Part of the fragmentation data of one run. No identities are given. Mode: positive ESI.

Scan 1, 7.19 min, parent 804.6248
strong (>30%): 175.1296 285.2773 787.5743
medium (5-30%): 117.0866 134.0877 177.1111 272.1930 321.1688 331.2226 353.2471 472.7702 783.5527 801.5095 802.5431

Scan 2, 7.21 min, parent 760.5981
strong (>30%): 133.0838 184.0713 309.1792 432.2390 743.5499 744.5511 756.5230 757.0239 757.5325 758.0327
medium (5-30%): 124.0829 185.1375 287.8410 745.5598

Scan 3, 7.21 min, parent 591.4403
strong (>30%): 411.3606 412.3627
medium (5-30%): 110.1053 145.1029 157.0988 393.3530 413.3678 429.3733 430.3749
weak (<5%): 107.0497 131.0851 243.1708 279.1365 470.1453

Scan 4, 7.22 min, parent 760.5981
strong (>30%): 133.0872 173.1529 184.0727 309.1900 743.5497 744.5557 756.5395 757.0302 757.5262 758.4789
medium (5-30%): 177.1119 655.4906 758.0377 758.4408

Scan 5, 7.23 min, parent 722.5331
strong (>30%): 128.9555 157.1242 173.1541 175.1295 185.1321 243.1764 298.7396 301.2220 333.7818 400.3250 480.0035 715.0365 718.5490 719.5569

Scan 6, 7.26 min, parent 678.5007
strong (>30%): 155.0949 222.7990 243.1533 244.1526 309.2808 317.2184 323.1815 337.1053 365.1362 443.4633 443.8653 448.4763 648.8401 675.5425

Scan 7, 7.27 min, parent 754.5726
strong (>30%): 751.5735 752.0747 752.5765
medium (5-30%): 117.0915 173.1533 231.1954 743.0612
weak (<5%): 115.1123 233.1775 371.2474 497.3725 543.3890 743.5594 751.3580

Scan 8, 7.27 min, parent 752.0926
strong (>30%): 115.1113 173.1529 174.1544 231.1929 233.1691
medium (5-30%): 115.0747 117.0903 175.1349 232.2005 251.1797 289.2379 311.2197 414.8225 743.0603

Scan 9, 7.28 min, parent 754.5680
strong (>30%): 751.5721 752.0748 752.5770
medium (5-30%): 115.1110 173.1539 175.1306 231.1954 356.7894 743.5518
weak (<5%): 117.0906 289.2342 290.2347 717.5256 743.0621

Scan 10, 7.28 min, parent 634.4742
strong (>30%): 102.0674 130.0642 139.0808 159.1043 210.1145 271.1673 293.2089 355.7214 365.9862 387.8656 410.2755 530.7109 603.8227 631.4990

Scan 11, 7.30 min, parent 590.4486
strong (>30%): 109.0274 125.1283 148.0461 218.9431 237.1547 268.0465 329.2139 331.0526 349.1859 411.3599 498.2863 571.8287 587.4957 588.3832

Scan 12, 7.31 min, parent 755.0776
strong (>30%): 751.5743 752.0730 752.5741 753.0794
medium (5-30%): 115.1096 117.0910 173.1528 175.1364 231.1978 233.1744 371.2345 743.0610 743.5677 753.5760

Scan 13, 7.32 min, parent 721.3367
strong (>30%): 101.0976 106.0340 149.1294 173.1532 177.0887 233.1760 237.0996 244.8272 269.7175 270.2238 270.7223 298.7418 307.1517 381.2418

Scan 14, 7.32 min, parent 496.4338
strong (>30%): 283.1738 479.3933 480.3942
medium (5-30%): 133.0863 173.1503 177.1120 221.1366 239.1460 265.1609 285.2784 311.2899 438.2786 459.3536 482.4071

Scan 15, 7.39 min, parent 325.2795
strong (>30%): 123.1149 126.9653 161.1017 191.0763 197.1953 233.1062 243.8823 248.2328 261.9009 263.2281 267.2570 285.2768 310.2921 323.2208

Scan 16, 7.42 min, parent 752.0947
strong (>30%): 115.1112 117.0899 173.1526 231.1934 233.1748 743.0616 743.5593
medium (5-30%): 116.1162 175.1340 269.7137 369.2551 487.3238 744.0608 746.0286

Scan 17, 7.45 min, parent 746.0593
strong (>30%): 115.1112 173.1526 231.1937 743.0604 743.5612 744.0617
medium (5-30%): 117.0895 233.1740 243.1753 270.2185 289.2361 298.7388 301.2189 327.7598

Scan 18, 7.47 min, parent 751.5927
strong (>30%): 115.1110 117.0917 173.1535 175.1322 231.1961 233.1731 743.0591
medium (5-30%): 101.0941 174.1547 291.2124 424.3273 743.5605 744.5666 746.0296

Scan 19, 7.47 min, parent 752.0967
strong (>30%): 115.1124 117.0905 173.1524 743.0546
medium (5-30%): 115.0741 159.1387 174.1550 175.1319 231.1943 233.1757 365.1333 371.2394 447.2939 743.5615

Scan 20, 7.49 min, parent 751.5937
strong (>30%): 115.1112 117.0912 173.1534
medium (5-30%): 174.1565 175.1339 231.1951 233.1731 291.2158 327.7602 485.3532 743.0600 743.5540 744.0598 745.5381

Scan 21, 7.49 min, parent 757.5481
strong (>30%): 754.0526 754.5538 755.0522
medium (5-30%): 173.1542 755.5584
weak (<5%): 115.1101 243.1757 272.1962 309.2005 371.2441 446.3233 753.5300 753.5785 755.1796

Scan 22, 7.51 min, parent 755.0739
strong (>30%): 751.5731 752.0748 752.5765
medium (5-30%): 115.1111 117.0907 173.1543 231.1956 743.5645 753.0775
weak (<5%): 174.1584 175.1338 233.1776 289.2400 753.5143

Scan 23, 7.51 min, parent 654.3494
strong (>30%): 337.0243 637.3080 638.3082
medium (5-30%): 133.1019 147.1155 175.0158 175.1454 242.9549 333.1902 339.0220 393.0878 493.0190 525.1702 581.2401

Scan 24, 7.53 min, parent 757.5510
strong (>30%): 754.0507 754.5517 755.0536 755.5549
medium (5-30%): 115.1103 173.1513
weak (<5%): 283.2636 311.2189 369.2520 371.2424 745.5358 753.5740 754.4785 754.9698

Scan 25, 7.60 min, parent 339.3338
strong (>30%): 337.1028
medium (5-30%): 101.0995 109.0979 111.0817 125.0948 129.0977 149.1277 153.1301 173.0153 177.1622 191.1751 223.1996 303.2948 321.3127

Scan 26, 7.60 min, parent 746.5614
strong (>30%): 115.1106 173.1526 231.1952 743.0566 743.5617 744.0655
medium (5-30%): 117.0908 175.1314 233.1737 269.7195 270.2190 289.2379 298.7379 744.5618

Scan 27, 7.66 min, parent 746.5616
strong (>30%): 115.1113 173.1530 231.1947 743.0580 743.5590 744.0625
medium (5-30%): 117.0901 175.1312 233.1739 289.2378 298.7388 327.7602 744.5639 745.0605

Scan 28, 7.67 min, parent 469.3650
strong (>30%): 133.0913 149.1268 157.0859 169.0864 173.1382 173.1591 207.1336 213.1076 221.1312 239.1513 296.8112 311.7364 421.3508 456.2309

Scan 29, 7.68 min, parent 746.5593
strong (>30%): 115.1109 173.1532 231.1959 233.1741
medium (5-30%): 117.0905 175.1319 185.1331 214.1548 243.1762 269.7188 289.2356 298.7398 327.7581 347.2762

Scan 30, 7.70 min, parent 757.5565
strong (>30%): 754.0503 754.5530 755.0545
medium (5-30%): 755.5541
weak (<5%): 115.1105 117.0895 173.1521 231.1960

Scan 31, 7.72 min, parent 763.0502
strong (>30%): 95.0865 115.1128 117.0900 184.0694 365.1314 496.4588 606.6930 722.4769 758.9164 759.6451 760.0835 761.0649 761.5169 763.0405

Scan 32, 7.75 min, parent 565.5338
strong (>30%): 265.2513 283.2609
medium (5-30%): 109.1019 185.1581 213.1847 227.2024 247.2418 248.2429 266.1465 266.2530 284.2671 309.2785 547.5010 563.3872

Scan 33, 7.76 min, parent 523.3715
strong (>30%): 283.1645 310.2786 479.3817 502.8095 520.3752 521.2092 521.3403
medium (5-30%): 107.9691 196.9217 289.9800 311.2837 374.3359 507.4342 507.5014

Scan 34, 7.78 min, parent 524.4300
strong (>30%): 479.3946
medium (5-30%): 119.0827 169.0579 177.1108 187.9287 211.0968 245.0695 283.1752 329.3021 501.3436 507.5011 514.4580 516.3221 521.3481

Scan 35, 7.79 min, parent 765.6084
strong (>30%): 117.0912 173.1526 762.0374 762.5309 763.0399 763.5331 764.0148 764.0558
medium (5-30%): 174.1625 201.1541 350.7810 757.5806 761.6338 762.6579

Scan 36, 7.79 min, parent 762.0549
strong (>30%): 184.0735 758.0307
medium (5-30%): 115.1100 149.0854 231.1930 503.2990 726.0135 757.0718 757.5261 758.5372 759.0300 759.4463 759.4973 760.5419

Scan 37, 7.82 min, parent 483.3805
strong (>30%): 139.0760 157.1192 171.0988 227.1264 239.2339 240.0967 256.1699 285.2817 435.3693 437.2881 446.3900 447.7814 481.3434 481.3788

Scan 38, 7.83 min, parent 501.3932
strong (>30%): 227.1266 245.1370 483.3666 484.3676
medium (5-30%): 125.0957 173.1565 185.1564 189.1081 207.1393 215.1528 291.2273 301.8987 313.2724 485.3781

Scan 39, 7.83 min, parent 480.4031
strong (>30%): 125.0977 141.1115 141.1611 171.1004 193.0213 193.1180 227.1219 240.1583 267.1431 283.1682 435.3680 463.8168 465.3748 477.3632

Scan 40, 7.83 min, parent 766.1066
strong (>30%): 762.0357 762.5416 763.0407 763.5012 763.5399 764.5132
medium (5-30%): 115.1127 175.1284 231.1968 233.1738 338.1072 545.3362 762.6589 764.0482

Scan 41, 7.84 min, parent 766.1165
strong (>30%): 173.1532 762.5391 763.0350 764.5150
medium (5-30%): 117.0905 159.1393 175.1322 176.9602 249.0697 280.1839 704.6600 719.9202 763.5354 764.0133

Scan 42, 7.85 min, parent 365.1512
strong (>30%): 141.1091 154.0468 157.1168 237.1852 262.1132 343.2042 351.7874 363.2792

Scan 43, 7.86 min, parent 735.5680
strong (>30%): 173.1536 231.1949
medium (5-30%): 115.1109 117.0910 174.1550 175.1323 232.1969 233.1738 289.2359 291.2165 347.2792 349.2567 465.3402 523.3805

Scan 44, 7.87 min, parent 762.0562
strong (>30%): 184.0737 757.5241 758.0337 758.5301
medium (5-30%): 115.1104 200.1431 210.1200 231.1986 289.1951 307.1047 758.6046 759.0281 759.5792 760.1261

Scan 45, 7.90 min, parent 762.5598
strong (>30%): 115.1130 117.0875 173.0962 173.1533 184.0720 445.2604 716.4721 754.0085 758.4837 758.5520 759.5692 760.2191 760.5105 760.5518

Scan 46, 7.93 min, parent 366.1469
strong (>30%): 117.0685 129.0639 135.0863 147.1185 149.0259 159.1163 224.0589 241.1916 243.1016 255.2178 364.2498

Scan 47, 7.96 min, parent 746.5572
strong (>30%): 115.1116 173.1534 231.1951 298.7398 743.0597 743.5614 744.0640
medium (5-30%): 117.0910 233.1736 269.7193 289.2370 327.7612 347.2796 744.5638

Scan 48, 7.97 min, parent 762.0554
strong (>30%): 184.0739 757.5295 758.0359 758.5311
medium (5-30%): 117.0914 173.1524 175.1310 196.1831 445.2441 758.3696 758.5732 759.0378 759.5300 760.2357

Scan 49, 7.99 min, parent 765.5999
strong (>30%): 115.1102 173.1538 762.0358 762.5439 763.0408 763.5341
medium (5-30%): 117.0895 184.0736 233.1657 503.3625 757.0712 761.6428 762.6489 764.0394

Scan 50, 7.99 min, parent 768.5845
strong (>30%): 765.5876 766.0868 766.5880
medium (5-30%): 115.1105 159.0214 173.1554 764.5115 765.0147 765.5170 766.0244
weak (<5%): 159.1418 231.1956 743.0425 766.5201

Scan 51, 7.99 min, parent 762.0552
strong (>30%): 115.1121 173.1541 184.0718 231.1952 251.1623 405.3202 758.0322 758.5358
medium (5-30%): 117.0902 124.9960 247.0424 280.1872 757.5336 759.5654

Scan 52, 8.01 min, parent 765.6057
strong (>30%): 117.0898 762.0320 762.5387 763.0377 763.5399
medium (5-30%): 115.1119 173.1518 175.1320 184.0735 272.1959 647.9178 761.6542 763.9999 764.0494

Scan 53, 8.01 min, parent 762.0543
strong (>30%): 758.0310 758.5337
medium (5-30%): 115.1106 117.0885 173.1519 184.0714 231.2002 233.2121 261.2060 644.9203 757.5364 758.8399 759.0417 759.5413

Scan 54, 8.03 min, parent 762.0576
strong (>30%): 758.0300 758.5387
medium (5-30%): 115.1109 117.0905 173.1541 184.0739 232.2053 260.2270 312.7446 754.0161 755.5084 757.5371 759.0377 760.5422

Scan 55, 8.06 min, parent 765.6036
strong (>30%): 762.0381 762.5364 763.0364
medium (5-30%): 115.1107 117.0895 173.1533 619.3835 757.5811 761.6777 762.6199 763.5372 763.8707 763.9928 764.0488

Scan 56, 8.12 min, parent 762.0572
strong (>30%): 115.1107 184.0718 757.5308 758.0367 758.5327
medium (5-30%): 117.0874 157.1242 173.1509 231.1939 365.1299 454.8051 759.0363 759.5765 760.5061

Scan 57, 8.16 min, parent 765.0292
strong (>30%): 762.0365 762.5374 763.0385 765.0187
medium (5-30%): 115.1108 116.1140 117.0906 173.1498 184.0744 289.2336 329.1834 761.6443 762.2175 762.6577

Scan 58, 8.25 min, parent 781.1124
strong (>30%): 117.0893 173.1517 231.1950 233.1834 291.2192 686.4657 779.5759
medium (5-30%): 157.1218 174.1795 217.1844 283.2586 370.7903 415.3204 778.6764

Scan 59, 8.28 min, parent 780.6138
strong (>30%): 111.0796 115.1122 117.0908 173.1535 231.1951 255.1527 289.2374 365.1321 385.8046 487.3142 633.1253 773.6000 776.6922 778.0599

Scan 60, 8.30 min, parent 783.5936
strong (>30%): 780.5925 781.0963 781.5952
medium (5-30%): 115.1109 117.0911 175.1315 184.0745 231.1933 772.5779 781.0217
weak (<5%): 173.1534 233.1709 289.2358 685.0911

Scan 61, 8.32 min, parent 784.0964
strong (>30%): 780.5936 781.0942 781.5964
medium (5-30%): 115.1103 117.0900 173.1531 174.1521 184.0697 231.1953 298.7394 347.2750 369.2557 774.5629 782.0983

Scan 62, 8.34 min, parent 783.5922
strong (>30%): 780.5947 781.0948 781.5970
medium (5-30%): 115.1115 117.0890 173.1519 175.1301
weak (<5%): 184.0741 233.1743 347.2765 772.5768 774.5848 780.0145 780.7387

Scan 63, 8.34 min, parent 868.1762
strong (>30%): 115.1103 117.0903 145.1238 159.1293 173.1532 231.1983 269.1901 291.2206 308.2256 329.1740 365.1440 599.4968 758.5502 786.0343

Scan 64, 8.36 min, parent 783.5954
strong (>30%): 780.5945 781.0953 781.5961
medium (5-30%): 115.1107 117.0905 173.1516 175.1370 231.1968 233.1724 780.9850
weak (<5%): 289.2315 331.2515 429.2787 772.0715

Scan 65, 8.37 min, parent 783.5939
strong (>30%): 780.5948 781.0959 781.5999
medium (5-30%): 115.1122 173.1535
weak (<5%): 117.0907 231.1947 241.1958 255.1496 289.2387 369.2606 772.5787 773.0906

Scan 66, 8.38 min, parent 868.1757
strong (>30%): 115.1107 173.1524 233.1795 786.0710
medium (5-30%): 101.0975 255.0702 357.2791 371.2403 589.3130 706.5455 798.4877 799.0440 862.1994 866.6536

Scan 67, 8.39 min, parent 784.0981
strong (>30%): 780.5902 781.0955 781.5975
medium (5-30%): 115.1122 173.1518 782.0986
weak (<5%): 117.0914 231.1952 233.1740 347.2765 503.3502 772.0788 772.5798 780.7200

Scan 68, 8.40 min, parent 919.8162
strong (>30%): 247.9298 565.9632 677.9799 789.9930
medium (5-30%): 238.9491 250.9072 268.9204 321.9273 339.9395 433.9369 545.9594 566.9592 601.5247 678.9730

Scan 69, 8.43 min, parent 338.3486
strong (>30%): 135.1117 142.1232 153.1252 181.1956 303.2970 321.3098 322.3632

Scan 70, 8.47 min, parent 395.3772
strong (>30%): 107.0887 130.0777 133.0993 145.1037 147.1143 158.9612 159.1148 173.1322 221.2227 227.1743 241.1937 247.2374 261.2640 393.2963

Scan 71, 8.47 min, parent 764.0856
strong (>30%): 173.1522 184.0725 231.1953
medium (5-30%): 115.1102 117.0883 159.1367 175.1324 233.1744 261.7075 289.2379 291.2162 648.9675 760.8895 761.6501

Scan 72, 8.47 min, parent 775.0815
strong (>30%): 173.1524 772.0804 772.5818 773.0829
medium (5-30%): 115.1104 117.0904 175.1323 231.1936 233.1746 269.7191 289.2374 298.7402 327.7596 385.7987

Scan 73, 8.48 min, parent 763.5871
strong (>30%): 115.1122 173.1523 231.1948
medium (5-30%): 117.0897 174.1554 175.1326 184.0723 233.1745 289.2381 291.2177 347.2762 760.5610 761.6436 762.0346

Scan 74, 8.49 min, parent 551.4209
strong (>30%): 173.1513 295.2278 298.7436 330.2352 539.5019 539.9139 540.4106 540.9111 542.3972 542.8864 543.3881 548.4294 548.9266 549.4307

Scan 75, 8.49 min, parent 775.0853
strong (>30%): 173.1530 772.0785 772.5811 773.0810
medium (5-30%): 115.1109 117.0906 175.1331 231.1935 233.1741 269.7179 301.2140 327.7598 356.7822 773.5821

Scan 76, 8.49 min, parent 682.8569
strong (>30%): 681.1828
medium (5-30%): 115.1106 117.0900 173.1546 175.1314 233.1731 337.1008 487.3140 495.2725 504.3597 675.5120 675.8428 676.5031 677.1608

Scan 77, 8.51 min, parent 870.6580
strong (>30%): 867.6580 868.1585 868.6575
medium (5-30%): 115.1118 117.0903 173.1550 175.1310 231.1943 233.1693 371.2404 485.3412 487.3246 559.3835 786.5486

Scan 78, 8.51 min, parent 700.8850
strong (>30%): 101.0955 117.0881 173.1497 174.1573 269.2432 297.2773 301.2186 349.2499 487.3160 694.8569 695.1968 695.5394 697.5268 698.4722

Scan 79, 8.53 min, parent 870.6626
strong (>30%): 867.6537 868.1571 868.6629 869.1617
medium (5-30%): 115.1105 117.0894 159.1368 173.1516 175.1308 231.1936 233.1738 234.1770 786.0529 786.5708

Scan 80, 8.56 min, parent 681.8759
strong (>30%): 115.1123 117.0900 173.1517 233.1774 289.2358 365.1371 371.2361 621.4216 675.5073 675.8524 676.1805 677.1549 677.8472 679.4846

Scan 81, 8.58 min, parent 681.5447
strong (>30%): 115.1123 117.0908 173.1546 175.1341 337.1077 365.1340 365.2769 505.3314 675.5062 675.8417 677.4937 677.8295 679.4492
medium (5-30%): 656.4937

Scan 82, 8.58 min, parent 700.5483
strong (>30%): 117.0888 173.1505 175.1306 214.1577 231.1927 233.1727 290.2407 309.2843 694.8581 695.1899 696.1882 696.5115 698.4999 698.9871

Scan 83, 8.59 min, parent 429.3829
strong (>30%): 109.1020 131.0705 135.1140 147.0799 149.1389 155.0833 168.9210 191.1861 203.1328 211.1386 215.0595 232.9542 410.9801 411.3682

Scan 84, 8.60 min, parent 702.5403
strong (>30%): 173.1554 233.1749 269.2460 270.2489 283.2611 695.5279 700.5320 700.8691
medium (5-30%): 117.0889 255.1543 299.7435 694.8605 695.1871 697.5004

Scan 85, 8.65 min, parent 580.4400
strong (>30%): 568.9349 569.4368 569.9388 577.4439 577.9492 578.4479
medium (5-30%): 173.1539 241.1969 243.1781 269.7222 330.2428 571.4135 572.4042 578.7750

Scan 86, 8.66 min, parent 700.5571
strong (>30%): 117.0882 173.1552 175.1313 269.7166 289.2360 291.2137 309.2755 365.2982 621.4194 694.8681 695.1942 697.5156 698.5055 698.8303

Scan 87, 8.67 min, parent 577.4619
strong (>30%): 115.1119 173.1518 568.9355 569.4346 569.9285 571.4112
medium (5-30%): 233.1701 241.1967 269.7164 298.7388 299.2490 356.7736 405.3180 571.9135

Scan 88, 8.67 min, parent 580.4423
strong (>30%): 115.1126 173.1517 231.1986 269.7165 270.2229 568.9354 569.4320 569.9345 571.4074 571.9124 577.4458 577.9466 578.4485 578.7693

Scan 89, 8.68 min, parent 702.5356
strong (>30%): 115.1115 231.1922 700.5297 700.8698
medium (5-30%): 173.1547 175.1345 269.2483 299.2436 309.2765 328.2695 694.8571 695.1893 696.8399 700.6685

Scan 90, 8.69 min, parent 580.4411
strong (>30%): 115.1107 173.1526 568.9338 577.4481 577.9474 578.4478
medium (5-30%): 231.1939 233.1738 243.1762 328.7646 569.4346 569.9336 571.4091 571.9134

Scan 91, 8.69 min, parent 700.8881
strong (>30%): 115.1121 117.0915 173.1516 175.1304 233.1739 269.2437 356.7870 425.9915 575.0469 602.4310 695.1995 695.5164 697.8516 698.4870

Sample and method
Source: Homo sapiens
MS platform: maXis
Study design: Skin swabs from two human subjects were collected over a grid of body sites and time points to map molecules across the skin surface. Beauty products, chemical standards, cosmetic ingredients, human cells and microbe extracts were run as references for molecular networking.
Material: skin swab
Title: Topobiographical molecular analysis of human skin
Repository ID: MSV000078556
